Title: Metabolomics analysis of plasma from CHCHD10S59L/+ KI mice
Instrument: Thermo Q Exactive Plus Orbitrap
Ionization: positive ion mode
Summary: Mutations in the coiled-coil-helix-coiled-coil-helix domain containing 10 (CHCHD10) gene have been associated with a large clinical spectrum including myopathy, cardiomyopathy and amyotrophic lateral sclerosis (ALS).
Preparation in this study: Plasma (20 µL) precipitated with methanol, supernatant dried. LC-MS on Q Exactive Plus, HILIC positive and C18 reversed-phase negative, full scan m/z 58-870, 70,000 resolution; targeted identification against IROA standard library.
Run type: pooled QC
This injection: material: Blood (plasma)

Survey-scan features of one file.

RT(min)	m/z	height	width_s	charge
4.98	232.152	1.8e6	23	-
4.98	184.116	1.5e6	16	-
4.98	61.041	1.1e6	6	-
5.00	156.121	1.5e6	15	1
5.01	159.158	7.5e5	15	-
5.01	61.041	1.0e6	49	-
5.04	141.959	8.1e5	19	-
5.07	339.156	1.3e6	20	1
5.08	230.093	7.6e5	44	-
5.09	322.131	8.6e5	22	1
5.09	151.116	7.8e5	77	-
5.09	209.096	5.5e5	12	-
5.10	111.056	1.4e6	29	-
5.10	418.158	9.1e5	9	1
5.10	181.080	7.0e5	7	-
5.16	108.012	5.3e5	8	-
5.16	242.176	6.7e5	15	-
5.17	267.146	4.8e5	9	1
5.19	370.296	8.7e5	19	-
5.20	99.092	5.1e5	10	-
5.21	372.312	9.2e5	18	-
5.23	564.361	6.4e5	13	1
5.26	116.082	5.3e5	11	-
5.27	102.128	3.2e6	9	1
5.28	346.223	7.6e5	9	1
5.33	297.182	1.3e6	10	-
5.33	272.136	8.4e5	18	-
5.34	86.061	7.3e5	81	-
5.36	147.096	1.4e6	10	-
5.36	359.190	5.7e5	13	-
5.36	365.107	5.6e5	17	-
5.41	242.150	5.7e5	10	-
5.41	134.118	2.5e6	11	1
5.43	114.092	6.4e5	71	-
5.45	88.076	2.1e6	136	-
5.45	267.117	1.8e6	7	1
5.48	188.129	5.1e5	17	1
5.49	130.159	6.3e5	71	-
5.51	275.143	1.0e6	25	-
5.53	86.097	1.4e6	14	-
5.53	160.108	9.9e5	8	-
5.56	74.061	1.4e6	19	-
5.68	167.093	2.8e6	3	-
5.69	321.218	5.1e5	17	-
5.69	172.120	5.3e5	8	-
5.70	271.202	7.5e5	46	-
5.71	174.124	1.4e6	7	1
5.73	116.108	1.6e6	8	1
5.73	98.097	6.9e5	8	-
5.74	146.981	7.5e5	65	-
5.74	131.090	5.8e5	131	-
5.79	456.333	5.5e5	9	-
5.80	144.982	1.7e6	71	-
5.80	287.234	1.7e6	6	1
5.82	179.111	1.3e6	204	-
5.83	226.144	2.8e6	41	1
5.83	182.986	2.3e6	55	1
5.83	315.229	9.9e5	4	-
5.83	608.387	8.7e5	5	1
5.83	173.093	5.0e5	6	-
5.83	342.140	3.4e6	5	1
5.83	162.076	2.5e6	33	1
5.83	106.087	1.8e6	173	-
5.83	305.135	9.6e5	3	1
5.83	314.197	7.0e5	5	1
5.84	209.118	5.5e5	22	-
5.84	181.109	5.4e5	3	-
5.84	191.107	1.9e6	26	-
5.84	120.081	1.7e6	13	-
5.84	141.959	1.1e6	48	-
5.85	166.087	2.0e6	15	-
5.85	130.065	7.5e5	7	1
5.86	144.081	3.2e6	5	1
5.86	159.092	2.3e6	6	-
5.86	132.081	1.6e6	5	1
5.86	170.060	1.3e6	5	1
5.86	337.212	6.3e5	2	1
5.86	227.080	1.8e6	3	-
5.87	158.118	7.9e5	6	-
5.87	83.061	1.5e6	71	-
5.87	234.110	5.0e5	5	-
5.88	475.134	8.6e5	2	1
5.88	343.110	6.1e5	3	1
5.88	209.092	4.9e5	6	1
5.89	362.242	6.4e5	3	1
5.89	132.102	3.2e6	51	-
5.89	61.041	8.0e5	1	-
5.90	543.122	5.7e5	2	1
5.90	317.049	2.3e6	4	1
5.90	453.024	1.3e6	4	1
5.91	72.082	9.4e5	66	-
5.91	80.949	1.4e6	4	-
5.91	347.146	1.0e6	2	1
5.91	169.986	9.4e5	4	-
5.91	301.140	6.8e5	3	1
5.91	195.074	5.0e5	4	-
5.91	304.895	4.9e5	7	-
5.92	521.012	1.0e6	4	1
5.92	589.000	7.8e5	4	1
5.92	74.097	8.3e5	2	-
5.94	83.061	1.1e6	6	-
5.94	656.988	5.2e5	4	-
5.94	497.347	1.0e6	2	1
5.94	211.069	7.9e5	7	-
5.94	475.365	6.0e5	3	1
5.94	170.079	1.2e6	2	-
5.94	174.124	9.2e5	6	-
5.96	226.917	9.0e5	3	-
5.96	102.092	6.9e5	5	-
5.99	302.197	5.5e5	5	-
6.00	90.986	9.8e5	7	-
6.00	128.071	9.3e5	1	-
6.00	158.985	6.2e5	4	-
6.01	227.040	6.0e5	6	-
6.01	226.861	7.1e5	3	-
6.02	128.071	8.8e5	1	-
6.03	91.981	1.7e6	5	-
6.03	226.863	8.3e5	5	-
6.03	90.954	4.9e5	5	-
6.04	771.356	1.8e6	11	-
6.04	636.882	1.6e6	17	-
6.04	345.128	5.3e5	4	-
6.05	92.982	8.4e5	15	-
6.05	128.071	8.3e5	5	-
6.05	347.146	5.3e5	6	-
6.05	91.981	1.9e6	13	-
6.05	90.955	4.8e5	3	-
6.06	432.919	2.8e6	18	-
6.06	230.064	1.2e6	10	-
6.06	703.367	8.9e5	15	-
6.06	568.895	2.1e6	17	-
6.06	490.871	5.0e5	3	-
6.06	270.978	8.1e5	17	-
6.06	184.058	6.1e5	15	-
6.06	201.093	5.2e5	5	-
6.07	159.968	3.4e6	18	-
6.07	202.069	1.2e6	19	-
6.07	839.845	1.7e6	16	-
6.07	199.991	6.4e5	15	-
6.08	132.004	2.1e6	18	-
6.09	135.003	1.3e6	17	-
6.10	158.944	9.1e5	6	-
6.10	228.085	7.9e5	18	-
6.10	120.081	1.4e6	2	-
6.10	772.859	1.3e6	17	-
6.10	203.053	6.3e5	17	-
6.11	488.874	1.0e6	24	-
6.11	624.849	7.9e5	10	-
6.11	365.126	6.3e5	13	-
6.12	737.362	1.4e6	10	-
6.12	146.081	2.5e6	10	-
6.13	128.071	9.0e5	5	-
6.14	216.923	3.3e6	22	-
6.14	420.886	1.5e6	20	-
6.14	352.899	1.3e6	20	-
6.14	556.861	9.5e5	17	-
6.14	760.824	5.8e5	12	-
6.14	692.837	8.0e5	11	-
6.15	245.064	7.6e5	3	-
6.16	226.862	7.9e5	6	-
6.16	379.122	7.2e5	2	-
6.18	90.986	1.1e6	4	-
6.18	771.857	3.6e6	17	-
6.18	91.000	5.6e5	5	-
6.19	170.079	2.8e6	15	-
6.19	227.041	9.4e5	5	-
6.19	500.907	2.0e6	17	-
6.19	805.350	1.9e6	17	2
6.19	704.870	1.4e6	17	-
6.19	400.027	8.8e5	5	-
6.19	141.066	6.5e5	3	-
6.20	668.872	1.8e6	14	1
6.20	90.968	1.5e6	2	-
6.20	310.057	1.0e6	4	-
6.20	839.344	1.0e6	16	-
6.20	468.015	6.4e5	5	-
6.20	332.040	1.9e6	5	1
6.21	160.969	1.4e6	17	-
6.21	737.862	6.3e5	4	-
6.21	363.138	5.1e5	2	-
6.21	310.020	1.9e6	2	-
6.21	364.932	1.9e6	18	-
6.21	378.008	8.4e5	3	-
6.21	288.218	5.1e5	2	-
6.21	840.846	4.8e5	17	-
6.22	288.038	6.5e5	3	-
6.22	128.071	1.1e6	2	-
6.22	156.063	8.2e5	14	-
6.23	226.860	7.2e5	5	-
6.23	406.133	5.0e5	3	-
6.24	146.081	3.4e6	4	-
6.24	103.055	1.2e6	2	-
6.25	617.977	1.0e6	8	-
6.25	128.071	1.5e6	3	-
6.26	753.953	6.8e5	7	-
6.26	482.001	1.4e6	8	-
6.26	685.965	7.5e5	8	-
6.27	218.920	1.0e6	20	-
6.27	149.101	6.2e5	8	-
6.27	72.082	6.0e5	3	-
